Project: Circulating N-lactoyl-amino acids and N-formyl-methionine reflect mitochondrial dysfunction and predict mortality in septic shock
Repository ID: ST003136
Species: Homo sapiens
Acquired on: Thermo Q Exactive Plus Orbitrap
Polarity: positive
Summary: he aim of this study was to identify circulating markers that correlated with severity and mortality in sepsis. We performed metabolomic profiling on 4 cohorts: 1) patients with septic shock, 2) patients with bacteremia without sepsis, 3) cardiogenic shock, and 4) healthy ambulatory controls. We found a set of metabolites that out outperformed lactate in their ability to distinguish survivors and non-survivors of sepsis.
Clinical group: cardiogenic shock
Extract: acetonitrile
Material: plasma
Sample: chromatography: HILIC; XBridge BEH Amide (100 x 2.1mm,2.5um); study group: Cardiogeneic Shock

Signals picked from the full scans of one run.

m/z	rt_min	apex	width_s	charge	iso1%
690.898	5.53	1.2e6	3	-	-
292.970	5.53	1.1e6	5	-	-
390.947	5.53	8.7e5	6	-	-
689.889	5.53	6.5e5	5	-	-
306.889	5.53	6.3e5	5	-	-
366.911	5.53	6.3e5	6	-	-
502.843	5.53	6.2e5	6	-	-
591.910	5.53	6.2e5	5	-	-
300.988	5.53	5.5e5	5	-	-
324.918	5.53	5.0e5	5	-	-
756.838	5.53	4.7e5	6	-	-
698.797	5.53	4.3e5	6	-	-
121.923	5.53	4.2e5	14	-	-
562.863	5.53	3.8e5	6	-	-
321.908	5.53	3.8e5	5	-	-
172.973	5.53	3.6e5	5	-	-
796.774	5.53	3.4e5	6	-	-
695.785	5.53	3.2e5	7	-	-
464.887	5.53	3.2e5	6	-	-
363.901	5.53	3.1e5	6	-	-
660.838	5.53	3.0e5	7	-	-
109.917	5.53	2.9e5	14	-	-
758.837	5.53	2.9e5	5	-	-
362.855	5.53	2.8e5	5	-	-
365.916	5.53	2.5e5	6	-	-
294.968	5.53	2.5e5	5	-	-
700.795	5.53	2.5e5	6	-	-
79.990	5.53	2.3e5	16	-	-
597.809	5.53	2.3e5	6	-	-
559.853	5.53	2.2e5	5	-	-
657.829	5.53	2.2e5	5	-	-
348.957	5.53	2.1e5	5	-	-
417.887	5.53	2.1e5	5	-	-
564.882	5.53	2.1e5	5	-	-
461.877	5.53	1.9e5	6	-	-
662.818	5.53	1.8e5	6	-	-
515.864	5.53	1.7e5	5	-	-
223.931	5.53	1.4e5	5	-	-
501.831	5.53	1.3e5	5	-	-
616.850	5.53	1.2e5	5	-	-
178.865	5.53	1.1e5	8	-	-
96.934	5.53	8.9e4	15	-	-
592.921	5.55	9.1e5	5	-	-
401.856	5.55	8.3e5	6	-	-
221.933	5.55	8.0e5	6	-	-
297.978	5.55	7.9e5	5	-	-
494.945	5.55	7.8e5	5	-	-
395.955	5.55	7.7e5	5	-	-
176.868	5.55	6.2e5	14	-	-
398.965	5.55	5.5e5	5	-	-
303.879	5.55	4.1e5	6	-	-
406.864	5.55	3.9e5	6	-	-
499.833	5.55	3.8e5	6	-	-
368.926	5.55	3.7e5	6	-	-
84.911	5.55	3.5e5	16	-	-
420.897	5.55	3.0e5	5	-	-
138.933	5.55	2.9e5	14	-	-
226.941	5.55	2.8e5	5	-	-
518.874	5.55	2.6e5	6	-	-
600.819	5.55	2.5e5	5	-	-
406.846	5.55	2.4e5	6	-	-
403.853	5.55	2.4e5	6	-	-
504.841	5.55	2.3e5	6	-	-
564.862	5.55	1.9e5	5	-	-
136.952	5.55	1.5e5	12	-	-
343.981	5.56	1.2e6	5	-	-
209.987	5.56	1.1e6	5	-	-
308.984	5.56	1.0e6	5	-	-
152.022	5.56	8.3e5	5	-	-
213.006	5.56	8.1e5	5	-	-
403.943	5.56	4.4e5	5	-	-
248.002	5.56	2.7e5	5	-	-
136.959	5.56	2.3e5	10	-	-
136.924	5.56	1.9e5	8	-	-
504.822	5.56	1.2e5	6	-	-
138.920	5.58	1.0e6	17	-	-
155.041	5.58	5.7e5	5	-	-
241.095	5.58	5.2e5	3	-	-
176.882	5.58	4.1e5	15	-	-
412.764	5.58	3.7e5	7	-	-
140.918	5.58	2.2e5	14	-	-
227.949	5.58	1.9e5	7	-	-
476.762	5.58	1.2e5	5	-	-
454.832	5.58	8.1e4	7	-	-
203.139	5.60	2.9e5	7	-	-
510.741	5.60	1.5e5	14	-	-
208.119	5.62	1.1e6	6	-	-
314.787	5.62	1.0e6	8	-	-
232.842	5.62	9.4e5	8	-	-
118.061	5.62	8.5e5	6	-	-
276.832	5.62	7.8e5	8	-	-
405.079	5.62	6.5e5	5	-	-
376.788	5.62	6.1e5	8	-	-
74.060	5.62	5.0e5	6	-	-
396.022	5.62	4.9e5	5	-	-
210.122	5.62	3.5e5	3	-	-
414.743	5.62	3.0e5	5	-	-
278.830	5.62	2.9e5	7	-	-
476.744	5.62	2.7e5	5	-	-
234.840	5.62	2.7e5	8	-	-
378.786	5.62	2.2e5	6	-	-
370.754	5.62	2.2e5	6	-	-
478.742	5.62	1.7e5	5	-	-
338.832	5.62	1.7e5	7	-	-
416.742	5.62	1.1e5	6	-	-
205.086	5.62	1.1e5	6	-	-
178.951	5.64	6.0e5	5	-	-
293.954	5.64	5.6e5	5	-	-
175.108	5.64	5.0e5	5	-	-
316.786	5.64	4.1e5	7	-	-
213.063	5.64	2.4e5	5	-	-
576.700	5.64	2.0e5	5	-	-
152.038	5.64	1.5e5	6	-	-
233.933	5.66	1.2e6	5	-	-
172.166	5.66	1.2e6	5	-	-
197.975	5.66	1.0e6	5	-	-
102.091	5.66	7.2e5	5	-	-
84.044	5.66	2.7e5	5	-	-
194.117	5.66	1.8e5	5	-	-
355.012	5.68	7.3e5	3	-	-
122.964	5.70	9.9e5	6	-	-
83.060	5.70	5.4e5	6	-	-
339.038	5.70	4.9e5	7	-	-
192.074	5.70	3.3e5	6	-	-
187.113	5.70	2.4e5	5	-	-
636.945	5.72	1.2e6	8	-	-
204.968	5.72	1.0e6	5	-	-
546.956	5.72	1.0e6	10	-	-
410.039	5.72	9.8e5	5	-	-
800.952	5.72	9.4e5	3	-	-
492.042	5.72	7.8e5	5	-	-
628.959	5.72	7.3e5	8	-	-
718.948	5.72	7.0e5	10	-	-
574.044	5.72	4.5e5	6	-	-
882.954	5.72	4.3e5	13	-	-
640.939	5.72	3.6e5	8	-	-
159.996	5.72	2.7e5	5	-	-
147.003	5.72	1.9e5	8	-	-
257.144	5.74	1.1e6	5	-	-
776.990	5.74	8.8e5	9	-	-
301.035	5.74	8.7e5	9	-	-
587.958	5.74	8.3e5	10	-	-
858.994	5.74	6.4e5	6	-	-
298.025	5.74	5.8e5	8	-	-
439.160	5.74	3.7e5	11	-	-
135.977	5.74	3.6e5	6	-	-
940.995	5.74	2.7e5	8	-	-
656.047	5.74	2.5e5	6	-	-
138.013	5.74	2.0e5	8	-	-
219.032	5.74	1.9e5	6	-	-
696.031	5.76	1.2e6	6	-	-
694.024	5.76	1.1e6	5	-	-
244.006	5.76	1.1e6	6	-	-
75.444	5.76	1.0e6	5	-	-
389.973	5.76	9.3e5	6	-	-
553.980	5.76	9.3e5	6	-	-
555.986	5.76	9.2e5	5	-	-
535.497	5.76	8.9e5	6	-	-
78.046	5.76	8.5e5	6	-	-
776.027	5.76	8.2e5	6	-	-
637.988	5.76	8.1e5	5	-	-
576.498	5.76	7.8e5	6	-	-
391.980	5.76	7.7e5	6	-	-
778.034	5.76	7.6e5	5	-	-
471.976	5.76	7.2e5	6	-	-
473.983	5.76	7.1e5	6	-	-
635.983	5.76	6.8e5	6	-	-
301.990	5.76	6.2e5	5	-	-
616.497	5.76	6.2e5	3	-	-
76.039	5.76	5.6e5	7	-	-
717.986	5.76	5.3e5	7	-	-
430.104	5.76	5.3e5	8	-	-
617.500	5.76	4.9e5	6	-	-
506.476	5.76	4.0e5	6	-	-
588.479	5.76	4.0e5	5	-	-
799.988	5.76	3.9e5	5	-	-
505.473	5.76	3.5e5	7	-	-
670.483	5.76	2.9e5	6	-	-
710.481	5.76	2.4e5	6	-	-
616.978	5.78	9.1e5	8	-	-
534.493	5.78	8.2e5	6	-	-
575.495	5.78	7.5e5	7	-	-
720.516	5.78	6.8e5	10	-	-
860.037	5.78	6.2e5	5	-	-
679.515	5.78	5.3e5	13	-	-
187.081	5.78	4.1e5	36	-	-
587.476	5.78	3.6e5	5	-	-
93.667	5.78	3.5e5	5	-	-
547.477	5.78	3.3e5	8	-	-
268.975	5.80	7.9e5	34	-	-
351.020	5.80	6.5e5	7	-	-
186.982	5.80	5.0e5	36	-	-
896.501	5.80	4.7e5	8	-	-
937.504	5.80	4.6e5	7	-	-
532.980	5.80	4.1e5	8	-	-
597.511	5.80	3.6e5	6	-	-
505.954	5.80	3.5e5	8	-	-
535.476	5.80	3.4e5	6	-	-
925.522	5.80	3.2e5	6	-	-
990.486	5.80	3.0e5	9	-	-
691.496	5.82	1.2e6	18	2	57
802.020	5.82	1.0e6	8	2	59
732.497	5.82	1.0e6	11	-	-
937.004	5.82	1.0e6	6	-	-
744.478	5.82	9.8e5	11	-	-
896.002	5.82	9.8e5	10	-	-
87.977	5.82	9.0e5	36	-	-
773.499	5.82	8.5e5	9	-	-
458.970	5.82	7.4e5	9	-	-
84.556	5.82	5.9e5	9	-	-
704.980	5.82	5.3e5	20	-	-
739.983	5.82	4.6e5	10	-	-
966.024	5.82	4.0e5	9	-	-
87.218	5.82	3.5e5	8	-	-
949.484	5.82	3.3e5	8	-	-
821.986	5.82	3.1e5	9	-	-
720.017	5.83	1.2e6	10	-	-
703.476	5.83	1.1e6	8	-	-
638.012	5.83	1.1e6	9	2	40
75.444	5.83	1.1e6	7	-	-
919.962	5.83	9.3e5	8	1	29
228.022	5.83	8.6e5	34	-	-
418.989	5.83	8.0e5	34	-	-
867.482	5.83	6.6e5	9	-	-
78.107	5.83	6.1e5	9	-	-
761.518	5.83	5.7e5	9	-	-
500.992	5.83	5.7e5	11	-	-
978.005	5.83	5.4e5	9	-	-
843.520	5.83	4.9e5	8	-	-
826.981	5.83	4.1e5	17	-	-
756.958	5.83	3.9e5	8	-	-
244.954	5.83	3.5e5	29	-	-
128.947	5.83	3.4e5	14	-	-
444.985	5.83	3.3e5	9	-	-
87.749	5.83	2.9e5	13	-	-
96.329	5.83	2.6e5	5	-	-
745.624	5.83	2.6e5	34	-	-
785.479	5.85	9.7e5	9	-	-
884.020	5.85	8.0e5	8	2	53
989.984	5.85	6.5e5	11	-	-
908.483	5.85	5.8e5	10	-	-
486.989	5.85	2.8e5	10	-	-
878.962	5.87	1.1e6	21	1	29
105.004	5.87	5.3e5	14	-	-
251.137	5.87	5.2e5	6	-	-
289.017	5.87	4.6e5	3	-	-
611.013	5.89	1.1e6	6	-	-
529.011	5.89	1.1e6	5	-	-
707.019	5.89	1.1e6	6	-	-
581.992	5.89	1.1e6	6	-	-
540.991	5.89	9.3e5	6	-	-
207.014	5.89	9.2e5	6	-	-
847.064	5.89	9.1e5	6	-	-
459.031	5.89	7.4e5	5	-	-
789.022	5.89	7.3e5	6	-	-
377.028	5.89	6.5e5	6	-	-
745.999	5.89	6.1e5	6	1	41
622.996	5.89	6.1e5	5	-	-
693.016	5.89	5.3e5	5	-	-
603.034	5.89	5.2e5	6	-	-
634.975	5.89	5.1e5	6	-	-
371.020	5.89	4.9e5	5	-	-
828.000	5.89	4.6e5	5	-	-
488.010	5.89	4.4e5	5	-	-
593.973	5.89	4.0e5	5	-	-
734.019	5.89	3.9e5	7	-	-
101.071	5.89	3.7e5	5	-	-
730.980	5.89	2.8e5	5	-	-
499.990	5.91	6.8e5	6	-	-
652.015	5.91	6.4e5	5	-	-
104.980	5.91	5.8e5	20	-	-
664.998	5.91	4.4e5	11	-	-
757.979	5.91	3.8e5	5	-	-
400.990	5.91	3.3e5	5	-	-
186.967	5.91	2.9e5	29	-	-
110.071	5.93	3.5e5	9	-	-
528.053	5.93	3.5e5	8	-	-
282.044	5.95	1.0e6	8	-	-
104.957	5.95	7.1e5	20	-	-
105.005	5.95	5.8e5	15	-	-
186.911	5.95	3.5e5	15	-	-
610.056	5.95	3.2e5	10	-	-
337.981	5.97	1.2e6	7	-	-
481.036	5.97	1.1e6	6	-	-
560.029	5.97	1.0e6	6	-	-
128.948	5.97	9.4e5	18	-	-
364.047	5.97	8.7e5	9	-	-
257.009	5.97	8.0e5	6	-	-
563.038	5.97	7.9e5	6	-	-
422.994	5.97	7.8e5	6	-	-
269.022	5.97	7.0e5	36	-	-
419.984	5.97	6.9e5	7	-	-
642.032	5.97	5.5e5	6	-	-
645.041	5.97	5.5e5	5	-	-
504.997	5.97	5.1e5	5	-	-
665.992	5.97	4.8e5	3	-	-
446.049	5.97	4.8e5	7	-	-
501.987	5.97	4.7e5	5	-	-
587.001	5.97	4.6e5	5	-	-
583.991	5.97	4.6e5	6	-	-
669.004	5.97	4.1e5	5	-	-
684.484	5.97	3.2e5	6	-	-
255.978	5.97	3.1e5	5	-	-
727.044	5.97	2.9e5	6	-	-
561.479	5.97	2.9e5	8	-	-
340.991	5.99	9.8e5	6	-	-
104.987	5.99	9.7e5	18	-	-
128.957	5.99	9.6e5	37	-	-
128.949	5.99	9.0e5	26	-	-
133.061	5.99	8.8e5	7	-	-
187.008	5.99	6.0e5	6	-	-
423.034	5.99	4.5e5	6	-	-
587.040	5.99	4.2e5	5	-	-
152.021	5.99	3.7e5	5	-	-
333.956	5.99	3.6e5	31	-	-
590.500	5.99	2.2e5	6	-	-
123.003	5.99	2.0e5	29	-	-
85.040	5.99	1.7e5	9	-	-
341.031	6.01	1.2e6	6	-	-
518.966	6.01	1.2e6	23	-	-
296.066	6.01	8.2e5	5	-	-
228.992	6.01	7.9e5	37	-	-
105.028	6.01	7.7e5	10	-	-
90.977	6.01	7.1e5	37	-	-
269.145	6.01	5.8e5	20	-	-
109.026	6.01	5.5e5	6	-	-
505.036	6.01	4.8e5	7	-	-
332.106	6.01	3.8e5	5	-	-
187.023	6.01	3.7e5	28	-	-
199.007	6.01	2.8e5	6	-	-
186.965	6.01	2.5e5	17	-	-
364.992	6.01	2.5e5	5	-	-
128.970	6.01	2.1e5	23	-	-
574.910	6.03	7.3e5	17	-	-
481.915	6.03	2.8e5	17	-	-
129.002	6.03	2.6e5	36	-	-
104.920	6.03	2.0e5	24	-	-
239.064	6.05	8.1e5	5	-	-
261.046	6.05	8.0e5	5	-	-
624.930	6.05	5.5e5	8	-	-
106.972	6.05	3.0e5	24	-	-
944.424	6.05	2.6e5	21	-	-
730.894	6.05	2.0e5	8	-	-
104.998	6.06	5.9e5	24	-	-
688.958	6.06	1.2e5	15	-	-
378.012	6.08	1.1e6	6	-	-
378.062	6.08	9.1e5	7	-	-
336.002	6.08	5.6e5	5	-	-
542.069	6.08	4.1e5	8	-	-
460.065	6.08	3.3e5	6	-	-
102.055	6.08	2.6e5	6	-	-
128.904	6.08	2.5e5	23	-	-
340.882	6.08	2.2e5	6	-	-
88.076	6.08	1.7e5	17	-	-
159.076	6.10	1.1e6	5	-	-
533.909	6.10	1.0e6	13	-	-
548.079	6.10	9.1e5	5	-	-
296.060	6.10	8.4e5	6	-	-
466.076	6.10	8.2e5	6	-	-
274.911	6.10	7.8e5	13	-	-
460.015	6.10	7.6e5	6	-	-
630.082	6.10	7.5e5	6	-	-
542.018	6.10	5.7e5	5	-	-
791.899	6.10	4.5e5	14	-	-
481.931	6.10	4.5e5	20	-	-
104.999	6.10	4.0e5	25	-	-
627.892	6.10	3.9e5	20	-	-
624.071	6.10	3.5e5	6	-	-
520.945	6.10	3.2e5	16	-	-
400.903	6.10	3.0e5	15	-	-
712.085	6.10	3.0e5	5	-	-
926.884	6.10	2.7e5	11	-	-
318.900	6.10	2.7e5	7	-	-
212.972	6.10	2.6e5	24	-	-
812.897	6.10	1.6e5	8	-	-
492.907	6.12	9.3e5	21	-	-
182.115	6.12	8.6e5	5	-	-
656.914	6.12	8.4e5	17	-	-
510.449	6.12	8.4e5	20	-	-
264.119	6.12	8.3e5	5	-	-
615.912	6.12	7.2e5	18	-	-
586.891	6.12	7.1e5	14	-	-
520.920	6.12	7.0e5	21	-	-
460.924	6.12	6.3e5	21	-	-
943.925	6.12	5.5e5	20	-	-
810.917	6.12	4.3e5	21	-	-
140.068	6.12	3.9e5	30	-	-
482.906	6.12	3.7e5	20	-	-
415.959	6.12	2.9e5	21	-	-
967.887	6.12	2.5e5	9	-	-
278.944	6.12	2.4e5	29	-	-
308.990	6.12	2.2e5	11	-	-
171.149	6.12	1.7e5	8	-	-
376.967	6.14	8.0e5	33	-	-
750.897	6.14	7.8e5	21	-	-
104.956	6.14	7.5e5	17	-	-
646.912	6.14	7.1e5	15	-	-
728.915	6.14	6.5e5	20	-	-
336.986	6.14	6.4e5	34	-	-
809.440	6.14	6.0e5	17	-	-
